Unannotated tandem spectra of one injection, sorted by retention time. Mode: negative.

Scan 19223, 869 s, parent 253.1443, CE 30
214.923	16
209.155	100

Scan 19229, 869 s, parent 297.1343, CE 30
297.281	20
297.244	100
297.202	8
297.135	5

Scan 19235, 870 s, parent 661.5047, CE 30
206.185	98
76.679	100

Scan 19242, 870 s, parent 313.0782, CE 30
91.022	100
59.014	37

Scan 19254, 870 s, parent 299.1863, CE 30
299.189	100
281.178	40
255.191	40
182.966	32
113.061	42
87.009	56
59.014	58

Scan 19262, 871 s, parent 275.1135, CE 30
275.115	52
270.963	47
185.051	47
143.071	47
59.014	100

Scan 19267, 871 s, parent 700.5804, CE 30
241.217	100
141.982	26
91.199	28

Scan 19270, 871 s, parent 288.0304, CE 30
228.982	3
227.973	17
203.973	12
185.964	6
85.122	2
59.014	100

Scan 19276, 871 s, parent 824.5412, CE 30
743.543	2
742.538	23
480.309	5
283.264	30
280.236	3
279.233	100
279.193	3
196.038	3
140.012	3

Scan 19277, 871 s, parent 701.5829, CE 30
434.512	33
338.158	35
241.215	38
201.775	32
140.012	100
98.097	29

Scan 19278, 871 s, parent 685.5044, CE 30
545.554	13
239.201	100
176.407	13
158.925	12
88.843	12

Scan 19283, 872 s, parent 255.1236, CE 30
255.124	100
211.134	98

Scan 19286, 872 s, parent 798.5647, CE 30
798.566	49
403.263	96
306.253	9
305.250	8
281.249	100
267.270	8
243.011	7
229.004	6
116.953	5
96.042	6

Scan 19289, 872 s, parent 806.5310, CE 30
724.533	17
446.321	17
277.216	100
213.230	16

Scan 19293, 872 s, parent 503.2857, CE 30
467.699	42
78.379	42
59.014	100
57.989	46

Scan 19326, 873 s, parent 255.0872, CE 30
87.008	100

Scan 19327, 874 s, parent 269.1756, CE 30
269.177	100
60.537	43

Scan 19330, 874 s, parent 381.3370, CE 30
381.333	100
307.819	17
294.182	14
91.894	15

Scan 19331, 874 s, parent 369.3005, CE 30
369.298	100
335.722	28
291.234	23
281.950	27
266.236	25
149.016	23
128.879	23
101.022	23
92.899	25
59.014	52

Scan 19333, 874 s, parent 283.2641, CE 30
283.264	100
83.050	1

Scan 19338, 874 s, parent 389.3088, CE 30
118.971	4
108.664	5
92.338	5
64.489	4
59.014	100
57.034	5

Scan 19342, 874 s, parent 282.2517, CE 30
282.251	100
238.916	8
109.315	8
84.560	7

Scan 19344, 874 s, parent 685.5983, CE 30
491.184	26
403.263	39
239.203	100
160.875	31

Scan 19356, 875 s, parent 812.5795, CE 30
812.581	12
730.540	14
548.348	2
429.275	3
309.280	2
295.265	3
282.253	3
281.249	100
281.209	3
269.249	24

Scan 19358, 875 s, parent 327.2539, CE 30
327.257	100
275.934	23
200.192	22
113.061	27
87.009	30
73.935	21
59.014	49
53.014	20
50.927	24

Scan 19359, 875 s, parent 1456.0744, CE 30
1197.344	16
1048.785	15
750.555	15
712.531	23
532.366	13
439.539	15
279.233	100
265.216	18

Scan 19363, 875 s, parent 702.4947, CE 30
366.766	100
241.219	100
174.219	87
126.031	79
108.954	89

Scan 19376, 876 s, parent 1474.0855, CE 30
1230.667	2
743.548	5
742.540	29
731.534	4
730.539	31
480.310	6
283.264	28
282.254	3
281.249	76
281.209	4
280.237	4
279.233	100
269.248	32
196.039	5

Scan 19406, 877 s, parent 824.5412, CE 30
742.539	17
608.262	5
480.314	5
305.250	16
283.262	26
280.236	6
279.233	100

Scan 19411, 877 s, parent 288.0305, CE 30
228.980	4
227.973	13
203.973	12
185.963	6
147.140	2
59.014	100
51.071	3

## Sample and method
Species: Caenorhabditis elegans
Mass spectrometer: Thermo Orbitrap ID-X Tribrid
Study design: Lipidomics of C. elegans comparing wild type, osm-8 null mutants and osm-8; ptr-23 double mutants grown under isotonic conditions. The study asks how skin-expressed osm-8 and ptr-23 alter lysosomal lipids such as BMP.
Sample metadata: medium: NGM plates with OP50, 51 mM NaCl; material: whole worms (day 1 adults); genotype: wild type; time: day 1 adult; method: negative mode lipidomics, C18
Study: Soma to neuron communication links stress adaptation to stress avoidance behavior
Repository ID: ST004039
